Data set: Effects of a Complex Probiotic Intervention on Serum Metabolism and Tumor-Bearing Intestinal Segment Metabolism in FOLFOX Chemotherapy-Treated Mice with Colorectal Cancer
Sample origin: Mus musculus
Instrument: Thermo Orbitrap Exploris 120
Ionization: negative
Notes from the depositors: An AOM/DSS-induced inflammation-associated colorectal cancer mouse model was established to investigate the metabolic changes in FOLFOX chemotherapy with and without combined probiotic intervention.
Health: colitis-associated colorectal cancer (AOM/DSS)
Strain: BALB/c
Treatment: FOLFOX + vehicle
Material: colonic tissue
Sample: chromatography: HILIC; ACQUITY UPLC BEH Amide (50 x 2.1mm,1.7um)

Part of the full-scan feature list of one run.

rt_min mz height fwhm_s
3.40 712.931 1.4e5 8
3.40 803.958 1.3e5 11
3.40 634.895 1.3e5 11
3.40 815.942 1.2e5 5
3.40 652.436 1.2e5 11
3.40 683.910 1.1e5 9
3.40 676.962 1.1e5 12
3.40 693.437 1.0e5 6
3.40 787.919 9.5e4 12
3.40 753.936 9.2e4 7
3.40 734.438 8.8e4 5
3.40 722.458 8.6e4 9
3.40 673.025 8.2e4 13
3.41 516.950 1.0e6 13
3.41 762.958 7.2e5 13
3.41 586.972 6.6e5 11
3.41 565.966 5.8e5 11
3.41 704.916 5.4e5 12
3.41 622.914 5.2e5 10
3.41 639.953 5.0e5 9
3.41 101.980 4.7e5 18
3.41 524.965 4.5e5 11
3.41 606.968 4.5e5 11
3.41 610.933 4.3e5 9
3.41 618.949 3.9e5 11
3.41 553.985 3.3e5 7
3.41 142.995 3.1e5 13
3.41 692.936 2.8e5 9
3.41 581.912 2.5e5 8
3.41 589.928 2.5e5 9
3.41 556.942 2.4e5 15
3.41 548.926 2.3e5 9
3.41 566.468 1.8e5 9
3.41 131.046 1.7e5 3
3.41 145.970 1.7e5 12
3.41 688.974 1.6e5 11
3.41 560.907 1.5e5 5
3.41 675.896 1.5e5 10
3.41 908.913 1.4e5 11
3.41 646.875 1.3e5 13
3.41 505.471 1.2e5 11
3.41 764.935 1.2e5 8
3.41 507.925 1.2e5 13
3.41 517.451 1.2e5 11
3.41 669.476 1.2e5 10
3.41 593.893 1.1e5 4
3.41 640.949 1.1e5 10
3.41 664.417 1.1e5 7
3.41 693.926 1.0e5 9
3.41 270.941 1.0e5 12
3.41 966.956 9.8e4 12
3.41 724.915 9.5e4 7
3.41 648.472 9.4e4 6
3.41 746.909 9.1e4 5
3.41 723.444 8.9e4 8
3.41 553.008 8.9e4 9
3.41 706.403 8.5e4 6
3.41 580.903 8.5e4 9
3.41 664.907 7.9e4 5
3.41 669.966 7.7e4 7
3.41 654.890 6.7e4 3
3.42 638.945 4.9e5 13
3.42 926.964 2.4e5 11
3.42 826.911 1.7e5 12
3.42 810.881 1.6e5 11
3.42 575.493 1.2e5 12
3.42 750.978 1.1e5 11
3.42 659.921 1.0e5 8
3.42 463.968 1.0e5 11
3.42 619.451 1.0e5 10
3.42 705.911 1.0e5 8
3.42 885.960 9.9e4 7
3.42 264.015 9.7e4 19
3.42 632.417 8.9e4 7
3.42 623.415 8.8e4 3
3.42 616.494 8.5e4 9
3.42 789.889 7.0e4 6
3.42 661.439 7.0e4 7
3.43 121.029 1.0e6 4
3.43 545.970 6.9e5 11
3.43 651.935 4.5e5 8
3.43 786.920 4.2e5 12
3.43 493.992 4.1e5 14
3.43 844.961 3.7e5 12
3.43 802.951 3.4e5 10
3.43 536.945 3.2e5 11
3.43 249.996 2.6e5 4
3.43 745.917 2.2e5 11
3.43 659.949 2.1e5 10
3.43 733.938 2.1e5 9
3.43 640.455 1.9e5 9
3.43 903.002 1.7e5 12
3.43 599.454 1.5e5 10
3.43 950.926 1.5e5 11
3.43 634.036 1.4e5 15
3.43 774.939 1.4e5 9
3.43 860.993 1.3e5 13
3.43 652.927 1.1e5 7
3.43 576.971 9.6e4 13
3.43 734.927 9.4e4 7
3.43 869.921 9.3e4 6
3.43 775.928 8.1e4 5
3.43 73.000 8.1e4 13
3.43 567.454 8.1e4 7
3.43 856.943 7.6e4 5
3.43 710.477 7.4e4 8
3.43 602.974 7.0e4 7
3.44 627.974 4.9e5 11
3.44 510.023 2.2e5 15
3.44 628.475 1.8e5 9
3.44 594.959 1.6e5 9
3.44 573.954 1.6e5 8
3.44 740.000 1.5e5 13
3.44 641.440 1.5e5 6
3.44 565.938 1.4e5 10
3.44 585.934 1.3e5 10
3.44 716.897 1.3e5 10
3.44 822.978 1.2e5 12
3.44 614.957 1.1e5 9
3.44 722.948 1.1e5 9
3.44 904.980 9.4e4 13
3.44 617.957 9.2e4 10
3.44 670.462 9.1e4 9
3.44 612.421 8.8e4 5
3.44 828.913 8.1e4 5
3.44 747.408 7.7e4 7
3.44 974.887 7.4e4 6
3.45 528.930 2.9e5 12
3.45 681.958 2.0e5 9
3.45 715.036 1.7e5 13
3.45 607.470 1.4e5 11
3.45 647.940 1.4e5 9
3.45 611.435 1.4e5 11
3.45 600.439 1.3e5 9
3.45 524.938 1.2e5 12
3.45 620.436 1.1e5 7
3.45 682.443 1.1e5 9
3.45 597.914 1.0e5 7
3.45 532.954 9.5e4 9
3.45 665.403 9.4e4 8
3.45 717.965 8.8e4 11
3.45 700.921 8.5e4 13
3.45 671.900 8.2e4 4
3.45 629.460 8.1e4 9
3.45 591.970 7.9e4 12
3.45 667.938 7.4e4 7
3.46 553.957 1.3e5 10
3.46 626.936 1.2e5 9
3.46 577.918 9.5e4 9
3.46 729.943 8.7e4 11
3.46 156.027 8.6e4 5
3.46 802.895 8.1e4 9
3.46 735.425 8.1e4 7
3.46 616.992 7.9e4 16
3.46 706.896 7.3e4 8
3.46 624.400 7.3e4 4
3.46 588.458 7.0e4 5
3.46 846.942 6.9e4 9
3.48 654.920 1.2e5 11
3.48 630.901 9.2e4 9
3.48 712.903 8.3e4 6
3.48 147.962 7.5e4 18
3.49 548.955 2.8e5 12
3.49 429.992 2.5e5 14
3.49 630.958 2.4e5 12
3.49 614.929 1.9e5 12
3.49 532.925 1.2e5 12
3.49 161.056 1.2e5 4
3.49 544.934 1.2e5 10
3.49 638.890 8.4e4 9
3.49 632.951 7.5e4 12
3.49 450.922 7.5e4 10
3.50 347.989 2.2e5 16
3.50 535.956 1.3e5 13
3.50 717.003 1.2e5 12
3.50 552.996 1.1e5 10
3.50 550.947 1.0e5 10
3.50 536.918 8.6e4 9
3.51 590.965 4.8e5 13
3.51 508.963 4.7e5 14
3.51 442.991 3.3e5 16
3.51 472.002 3.3e5 12
3.51 200.053 2.5e5 12
3.51 485.001 2.3e5 14
3.51 529.036 2.3e5 16
3.51 413.960 2.2e5 12
3.51 577.969 2.1e5 11
3.51 511.994 1.8e5 14
3.51 635.001 1.4e5 11
3.51 305.043 1.4e5 13
3.51 554.007 1.4e5 12
3.51 659.973 1.1e5 10
3.51 778.934 1.1e5 12
3.51 611.039 1.1e5 12
3.51 636.008 1.0e5 9
3.51 732.980 9.1e4 12
3.51 610.967 8.7e4 8
3.51 720.890 7.9e4 7
3.51 164.038 7.4e4 3
3.51 241.046 6.9e4 32
